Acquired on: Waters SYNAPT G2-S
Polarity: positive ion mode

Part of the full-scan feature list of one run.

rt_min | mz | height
6.73 | 199.148 | 2.2e3
6.73 | 443.187 | 2.1e3
6.73 | 119.086 | 1.9e3
6.73 | 187.148 | 1.9e3
6.73 | 315.133 | 1.6e3
6.73 | 169.102 | 1.5e3
6.73 | 463.191 | 1.5e3
6.73 | 267.158 | 1.5e3
6.73 | 221.153 | 1.4e3
6.73 | 233.080 | 1.3e3
6.73 | 371.258 | 1.3e3
6.73 | 149.133 | 1.2e3
6.73 | 309.166 | 1.2e3
6.73 | 175.148 | 1.2e3
6.73 | 189.127 | 1.1e3
6.73 | 409.218 | 8.9e2
6.73 | 414.268 | 8.5e2
6.73 | 395.238 | 7.6e2
6.73 | 367.209 | 6.5e2
6.79 | 465.208 | 2.3e3
6.79 | 215.105 | 2.2e3
6.79 | 213.146 | 2.0e3
6.79 | 203.143 | 1.9e3
6.79 | 339.266 | 1.5e3
6.79 | 203.106 | 1.3e3
6.79 | 291.157 | 1.1e3
6.79 | 517.238 | 1.1e3
6.87 | 323.183 | 1.4e3
6.87 | 265.179 | 1.4e3
6.87 | 537.264 | 8.8e2
6.93 | 511.251 | 1.6e3
6.93 | 455.224 | 1.3e3
6.93 | 472.303 | 1.2e3
6.93 | 365.193 | 9.6e2
6.93 | 427.229 | 7.4e2
7.01 | 163.148 | 1.8e3
7.01 | 479.223 | 1.2e3
7.01 | 513.231 | 1.1e3
7.01 | 267.171 | 8.6e2
7.01 | 214.986 | 7.5e2
7.07 | 353.247 | 1.7e3
7.07 | 632.349 | 1.2e3
7.15 | 467.223 | 2.1e3
7.15 | 493.238 | 8.5e2
7.15 | 259.094 | 5.5e2
7.15 | 481.241 | 5.1e2
7.15 | 481.275 | 4.7e2
7.15 | 110.009 | 4.3e2
7.20 | 487.249 | 1.9e3
7.20 | 459.196 | 1.0e3
7.20 | 469.241 | 9.3e2
7.20 | 519.254 | 8.4e2
7.20 | 635.372 | 8.3e2
7.20 | 471.252 | 6.2e2
7.20 | 497.232 | 5.8e2
7.20 | 439.229 | 5.7e2
7.20 | 495.223 | 5.3e2
7.26 | 457.274 | 5.1e2
7.26 | 495.254 | 4.8e2
7.26 | 112.967 | 4.3e2
7.26 | 135.117 | 2.9e2
7.26 | 153.066 | 2.5e2
7.34 | 271.187 | 2.3e3
7.34 | 249.185 | 1.7e3
7.34 | 279.095 | 6.1e2
7.34 | 479.258 | 4.8e2
7.34 | 179.142 | 2.5e2
7.40 | 193.122 | 1.9e3
7.40 | 419.204 | 7.7e2
7.40 | 507.253 | 6.7e2
7.40 | 249.147 | 4.1e2
7.40 | 537.256 | 3.7e2
7.40 | 295.187 | 3.6e2
7.40 | 180.081 | 2.3e2
7.48 | 217.122 | 1.9e3
7.48 | 497.270 | 4.3e2
7.48 | 352.250 | 3.4e2
7.48 | 151.075 | 3.0e2
7.54 | 493.275 | 2.1e3
7.54 | 449.249 | 1.8e3
7.54 | 323.183 | 1.4e3
7.54 | 421.182 | 4.9e2
7.54 | 277.174 | 3.9e2
7.54 | 230.143 | 3.5e2
7.54 | 420.183 | 2.7e2
7.54 | 372.233 | 2.5e2
7.61 | 423.234 | 5.4e2
7.61 | 220.934 | 3.0e2
7.61 | 353.171 | 2.7e2
7.61 | 119.089 | 2.2e2
7.61 | 143.959 | 2.1e2
7.67 | 367.208 | 1.7e3
7.67 | 351.253 | 1.1e3
7.73 | 228.268 | 1.6e3
7.73 | 336.251 | 1.3e3
7.73 | 117.960 | 7.6e2
7.73 | 359.241 | 3.1e2
7.73 | 195.087 | 1.8e2
7.81 | 259.167 | 1.8e3
7.81 | 304.299 | 1.7e3
